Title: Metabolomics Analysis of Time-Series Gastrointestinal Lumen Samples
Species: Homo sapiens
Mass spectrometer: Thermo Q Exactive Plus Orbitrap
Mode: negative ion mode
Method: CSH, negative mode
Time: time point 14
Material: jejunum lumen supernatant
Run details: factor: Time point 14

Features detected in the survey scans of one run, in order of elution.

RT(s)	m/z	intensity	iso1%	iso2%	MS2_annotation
24	212.1325	1.1e6	-	-
24	391.2866	5.5e6	25	-
24	215.0311	3.4e6	-	-
24	161.0437	2.1e6	-	-
24	371.0520	1.9e6	-	-
24	523.1237	1.4e6	-	-
24	212.1301	1.3e6	-	-
24	469.1117	1.2e6	30	-
24	398.0709	1.2e6	-	-
24	323.0968	1.1e6	-	-
25	335.0755	8.7e7	18	3	C16H15O8-
25	233.0652	6.4e6	10	6
25	173.0438	3.5e6	10	-
25	671.1589	3.3e6	38	8	C32H31O16-
25	130.0855	2.0e6	4	-
25	209.0207	1.9e6	-	-
25	179.0551	1.9e6	8	-
25	217.0014	4.4e6	5	-
25	219.0496	3.2e6	-	-
25	350.0858	1.2e6	24	-
26	141.0151	2.8e7	4	1
26	365.0858	3.5e6	20	-	C17H17O9-
26	171.1009	3.2e6	9	-	C9H15O3-
26	287.0546	1.1e6	19	-
27	464.2992	2.4e7	29	-
27	514.2817	8.4e6	-	-
27	242.1747	1.7e6	18	-	C13H24NO3-
27	150.0542	1.6e6	-	-
27	221.1167	3.7e6	16	-
27	205.0426	1.4e6	7	-
27	897.6176	1.3e6	57	23
28	448.3045	1.3e8	28	5
28	498.2870	6.1e7	29	3
28	530.3073	2.5e6	33	-
28	556.3286	8.4e6	32	-
29	193.0489	4.6e6	12	-
29	267.0650	1.4e6	17	-
30	353.0861	1.9e6	-	-	C16H17O9-
30	158.0593	1.3e6	-	-
31	515.3022	2.8e6	31	-
31	432.3097	1.1e6	-	-
32	482.2922	9.1e6	28	4
32	143.1059	1.1e6	-	-
33	339.2635	9.8e6	21	2
34	535.3074	3.0e6	32	-
34	311.2214	2.5e6	22	-	C18H31O4-
36	277.1795	8.4e6	19	2
36	265.1466	4.1e6	-	-
37	297.1514	8.9e6	16	5	C16H25O3S-
38	154.9456	2.3e6	-	-
39	413.2557	2.3e6	24	34
40	171.1373	1.6e6	11	-
40	313.1795	1.6e6	28	-
40	141.0152	4.2e6	-	-
40	154.9456	2.3e6	-	-
41	395.2420	1.3e6	18	-
41	431.2184	1.2e6	22	29
42	476.2759	1.1e7	24	-
43	311.1671	2.8e7	20	4
44	212.1289	1.3e6	10	-
45	295.2263	5.7e6	20	2
45	293.2108	7.9e6	19	-
45	293.1779	4.2e6	14	-
46	325.1826	3.6e7	19	4
46	297.2419	1.2e7	-	-	C18H33O3-
46	735.3782	3.1e6	39	-
46	269.2110	2.0e6	25	-	C16H29O3-
46	271.2265	1.8e6	-	-	C16H31O3-
46	339.1982	1.6e6	-	-
51	154.9456	2.3e6	-	-
53	325.1827	3.4e6	21	4
56	297.2420	1.7e6	22	-
56	295.2264	3.3e6	20	3
62	154.9456	2.7e6	-	-
64	737.3941	1.6e7	40	10
64	677.3727	7.3e6	35	8
64	723.3782	1.3e6	34	10
64	713.3495	1.0e7	38	40
65	212.0195	1.1e6	-	-
67	212.1294	1.3e6	-	-
67	232.9232	1.4e6	-	-
70	154.9456	2.8e6	-	-
70	578.3440	3.0e6	36	6
70	172.9563	4.2e6	-	-	C7H3Cl2O-
72	297.2421	1.5e6	20	-	C18H33O3-
72	208.9332	1.5e6	-	-
74	212.1321	1.2e6	-	-
76	154.9457	2.7e6	-	-
76	464.2761	6.5e6	22	4	LPE 17:1, C22H44NO7P [M-H]-
77	554.3441	1.2e6	32	-
80	141.0152	3.9e6	-	-
83	299.2002	1.3e7	22	3
83	301.2158	3.9e6	25	3
83	551.2970	3.4e6	32	30
84	575.3413	3.4e6	30	8
84	212.1288	1.4e6	-	-
85	239.2002	2.3e6	16	-
85	554.3437	2.5e7	29	6
85	540.3283	1.8e6	31	-
85	739.4097	1.8e6	36	10
85	489.2754	1.5e6	31	-
85	171.1010	1.1e6	11	-
86	187.0959	1.6e6	11	-	Azelaic acid, C9H16O4 [M-H]-
86	452.2762	2.0e6	25	-	LPE 16:0, C21H44NO7P [M-H]-
87	212.0165	1.4e6	-	-
88	277.2159	2.2e8	20	2
88	373.2033	3.9e6	23	77
88	359.2188	3.8e6	24	2
88	555.4396	1.5e6	43	8
88	377.1946	1.4e6	23	-
90	551.2971	2.1e6	26	30
90	575.3414	2.1e6	30	-
90	227.2002	7.8e6	15	-
91	171.1011	1.5e6	11	-	C9H15O3-
92	154.9456	2.5e6	-	-
93	739.4102	1.5e6	41	11
93	325.2734	1.2e6	20	-
93	212.1320	1.2e6	12	4
94	313.2160	7.4e6	22	3
94	265.2161	1.4e6	17	-
94	580.3598	3.2e6	30	8	C28H55NO9P-
95	154.9457	2.5e6	-	-
95	208.9333	1.4e6	-	-
95	212.1278	1.1e6	-	-
96	327.2315	7.9e6	24	3
97	212.0645	2.5e6	-	-
97	411.2735	1.4e7	25	4
97	387.2292	5.6e6	27	31
97	397.2577	1.8e6	21	6
100	313.2160	6.4e6	23	3
101	335.2190	3.7e6	21	2
101	349.2036	2.8e6	24	101
101	212.0145	1.2e6	9	-
101	507.4397	1.2e6	37	-	C32H59O4-
102	253.2160	1.9e8	17	1
103	411.2735	1.6e7	25	4
103	387.2292	5.2e6	24	32
103	397.2576	1.7e6	22	10
105	301.2160	1.4e6	28	-
106	154.9457	2.5e6	-	-
106	568.3598	6.4e6	28	6
106	212.0781	3.3e6	-	-
106	212.1306	1.3e6	-	-
107	367.2424	1.5e6	-	-
108	303.2316	2.8e7	23	3	C20H31O2-
111	363.2294	2.3e6	20	34
111	387.2736	7.8e6	24	4
112	141.0152	4.3e6	-	-
112	154.9457	2.3e6	-	-
113	241.2159	4.6e6	14	-
114	377.2148	7.4e6	-	-
114	379.2101	2.1e6	-	-
114	212.0161	1.3e6	-	-
115	347.2186	2.4e6	18	-
115	325.2372	1.1e6	-	-
115	361.2345	1.8e7	23	2
115	375.2191	1.3e7	-	-
115	581.4528	1.2e7	-	-	C36H62NaO4-
116	279.2315	1.6e9	20	2
116	559.4708	4.5e7	40	8	C36H63O4-
116	315.2081	2.9e6	-	-
116	280.5207	1.7e6	-	-
116	277.9515	1.6e6	-	-
116	582.4564	5.0e6	24	-
116	376.2222	2.9e6	-	-
117	301.2158	1.8e6	-	-
117	611.5052	1.7e6	51	-
117	378.2179	1.7e6	-	-
117	443.2372	1.2e6	-	-
117	607.4922	2.9e6	34	-
117	212.1329	1.2e6	-	-
118	387.2735	8.4e6	26	-
118	363.2292	1.5e6	-	-
119	212.1295	1.4e6	-	-
119	154.9457	2.2e6	-	-
121	172.9563	3.5e6	-	-
122	208.9333	1.1e6	-	-
124	212.0174	1.3e6	-	-
125	141.0152	4.7e6	-	-
125	413.2890	1.9e8	26	4
125	399.2734	2.9e7	24	4
125	396.2740	1.2e6	25	15
126	349.2346	1.5e6	22	-
126	267.2318	6.0e7	19	2
126	389.2448	3.1e7	22	32
126	621.5078	6.1e6	41	12
126	365.2149	1.5e6	27	26
126	363.2193	1.2e6	21	-
130	154.9457	2.5e6	-	-
130	327.2890	1.8e6	20	-
130	212.0187	1.3e6	-	-
131	582.3755	4.3e6	28	7	LPC 18:0, C26H54NO7P [M+CH3COO]-
132	413.2890	2.0e8	26	4
132	399.2733	2.5e7	25	3
132	396.2739	1.2e6	30	13
133	389.2448	2.5e7	27	33
133	391.2870	5.2e6	24	-
133	487.3370	1.2e6	34	-
133	305.2473	1.2e7	22	2	C20H33O2-
133	480.3077	1.9e6	24	-
133	212.0144	1.2e6	-	-
135	401.2893	2.7e6	23	3	C22H41O6-
135	212.0642	2.0e6	-	-
136	141.0152	4.6e6	-	-
137	232.9233	1.3e6	-	-
139	255.1615	3.5e6	-	-
139	212.0855	1.6e6	-	-
139	212.1315	1.4e6	-	-
140	258.2503	2.6e7	18	-
140	514.4891	1.5e6	-	-
140	255.2316	2.2e9	18	2
140	511.4709	6.5e7	36	7	C32H63O4-
140	337.2346	2.1e7	22	-
140	351.2194	2.1e7	17	-
140	533.4530	1.0e7	33	-	C32H62NaO4-
140	587.5057	2.3e6	29	-
140	301.2370	2.3e6	-	-	C17H33O4-
140	321.2404	1.8e6	-	-
140	291.2086	1.4e6	-	-
140	615.4559	1.3e6	-	-
141	254.1124	2.2e6	-	-
141	429.1959	1.2e6	-	-
141	256.3578	2.2e6	-	-
141	212.1281	1.4e6	-	-
142	323.2187	2.3e6	-	-
142	353.2151	8.2e6	21	22
142	419.2377	1.2e6	-	-
143	401.2890	2.7e6	23	-
143	597.5081	1.4e6	22	-
144	141.0152	4.5e6	-	-
146	154.9457	2.4e6	-	-
146	208.9334	1.1e6	-	-
147	141.0154	4.3e6	-	-
147	212.0641	1.6e6	-	-
148	172.9564	3.8e6	-	-	C7H3Cl2O-
148	154.9457	2.5e6	-	-
148	232.9234	1.3e6	-	-
149	212.0829	1.8e6	-	-
151	365.2447	2.6e6	22	72
151	212.0167	1.5e6	10	-
151	375.2736	1.3e6	-	-
151	389.2892	9.5e6	25	-
151	381.2258	1.8e6	22	-
151	611.5232	4.6e6	41	-
152	347.2556	1.9e6	-	-
152	319.2211	1.6e6	-	-
153	279.9521	5.3e6	-	-
153	282.5518	5.1e6	-	-
153	140.8755	5.5e6	-	-
153	327.2525	5.1e6	-	-	C19H35O4-
153	304.2119	3.7e6	-	-
154	425.2333	1.4e6	-	-
154	281.2472	6.6e9	20	2
154	563.5021	4.1e8	44	9	C36H67O4-
154	377.2347	1.7e7	-	-
154	613.5208	6.0e6	57	-
154	140.8787	2.3e6	-	-
155	585.4842	2.5e7	39	13	C36H66NaO4-
155	282.3361	6.7e6	-	-
155	564.4799	1.9e6	-	-
155	141.1266	1.6e6	-	-
155	563.2581	1.3e6	-	-
155	347.2552	1.3e6	-	-
155	466.2972	2.4e6	-	-
156	317.2235	6.5e6	-	-
156	378.2378	4.5e6	-	-
156	363.2502	2.4e7	21	-
156	379.2305	9.2e6	20	-
156	349.2346	3.9e6	-	-
156	667.4864	1.4e6	-	-
156	445.2523	1.3e6	-	-
157	339.2312	5.3e6	21	-
158	381.2261	1.9e6	-	-
158	212.1309	1.4e6	-	-
159	611.5236	1.5e6	44	-
159	455.2118	1.3e6	-	-
159	655.4194	1.3e6	43	-
159	365.2448	1.9e6	23	106
160	389.2893	1.2e7	23	-
160	154.9457	1.7e6	-	-
160	212.0164	1.4e6	-	-
160	269.2475	1.4e6	-	-
161	637.5391	1.1e7	43	12
163	719.5623	1.2e6	48	-
163	415.3046	1.0e9	26	4
163	401.2891	8.9e7	25	3
163	391.2605	6.3e7	24	31
163	398.2893	5.5e6	28	-
163	416.2825	1.6e6	-	-
163	303.2318	1.4e6	-	-
166	212.1327	1.2e6	-	-
166	154.9457	1.8e6	-	-
167	465.3023	2.2e7	30	3
168	307.2630	3.5e6	20	-
169	212.0156	1.4e6	-	-
169	391.2606	6.4e7	22	31
169	591.3878	1.4e6	-	-	C34H55O8-
170	401.2891	6.2e7	26	-
170	398.2892	6.3e6	24	-
170	141.0152	5.9e6	5	-
170	637.5394	2.3e6	55	10	C39H73O6-
170	718.5654	1.6e6	-	-
170	415.3046	9.9e8	26	4
170	719.5620	7.0e6	42	-
170	625.5390	1.4e7	43	10
170	212.1292	1.5e6	-	-
171	269.2475	5.4e7	19	2
171	403.2947	2.7e6	8	-
171	351.2499	2.3e6	22	-
171	331.2660	1.3e6	-	-
172	141.0152	5.8e6	6	-
173	212.0186	1.4e6	-	-
174	212.1321	1.4e6	-	-
174	172.9564	3.0e6	-	-
175	212.0645	2.7e6	-	-
177	154.9457	2.1e6	-	-
177	212.0153	1.2e6	11	-
177	379.2605	3.9e6	22	31
177	353.3047	1.5e6	22	-	C22H41O3-
177	212.1285	1.2e6	-	-
177	403.3049	1.1e7	25	4
177	389.2895	1.3e6	28	-
178	212.0828	2.3e6	-	-
180	208.9334	1.2e6	-	-
181	295.2630	1.7e7	20	2
182	212.1303	1.4e6	-	-
183	403.3047	2.7e8	24	4
183	389.2894	3.0e7	22	-
183	379.2605	2.3e7	24	32
183	141.0153	6.1e6	-	-
183	269.2475	5.7e6	16	-
183	377.2714	2.1e6	25	-
183	463.3263	1.7e6	-	-
185	212.0182	1.4e6	-	-
186	154.9457	2.2e6	-	-
188	232.9234	1.3e6	-	-
189	441.2482	1.3e6	27	-
189	417.2038	1.1e6	23	-
190	391.2870	1.1e7	26	-
190	141.0153	5.9e6	-	-
190	369.2392	1.8e6	27	-
190	443.2996	1.6e6	-	-
191	457.3153	3.7e7	27	5
191	367.2425	5.3e6	-	-
192	365.2657	3.0e7	18	3
192	589.5156	1.5e7	40	6	C36H70NaO4-
192	433.2707	1.2e7	24	28
192	615.5366	1.2e7	40	9
192	681.5651	6.4e6	47	-
192	351.2501	3.6e6	25	-
192	468.3130	3.4e6	25	-
192	671.5189	1.6e6	-	-
192	729.6230	1.1e6	-	-
192	283.2629	1.7e9	19	2
192	567.5337	4.9e7	41	8	C36H71O4-
192	379.2505	1.8e7	24	-
192	329.2687	2.7e6	14	-
192	281.9540	2.1e6	-	-
192	284.5801	2.0e6	-	-
192	319.2396	1.6e6	-	-
192	368.2456	1.1e6	-	-
193	421.2976	1.4e6	-	-
193	381.2460	5.7e6	26	14
193	447.2686	1.2e6	-	-
194	403.3049	1.5e6	29	-
194	641.5705	1.4e6	59	-
194	417.3207	8.4e6	25	-
194	393.2758	3.4e6	24	28
194	212.1294	1.5e6	12	-
195	154.9457	1.9e6	-	-
197	212.0159	1.5e6	-	-
197	309.2786	2.2e8	22	2
197	405.2661	6.6e6	25	71
197	483.2433	1.6e6	37	23
198	641.5510	3.6e6	51	18
198	619.5650	2.6e6	37	12
199	417.3206	1.1e7	24	4
199	393.2757	2.5e6	23	36
199	403.3049	1.6e6	22	-
202	443.3361	1.7e6	25	-
203	141.0153	5.5e6	-	-
205	141.0153	5.8e6	-	-
205	154.9458	1.8e6	-	-
208	172.9564	2.6e6	-	-	C7H3Cl2O-
208	154.9457	1.9e6	-	-
209	297.2786	8.4e6	21	2
210	762.5328	1.2e6	62	17
212	212.0184	1.3e6	-	-
212	154.9457	1.8e6	-	-
214	212.1308	1.4e6	-	-
215	738.5062	1.4e7	47	12
215	762.5328	4.7e6	48	14
217	141.0153	6.1e6	5	1
220	712.5505	4.2e6	48	11
221	609.3909	1.7e6	37	29
225	396.3468	1.3e6	33	-
226	393.2972	8.5e6	24	5
226	645.5785	2.7e6	42	7
226	485.2590	2.0e6	22	25
226	643.5681	1.9e6	44	-
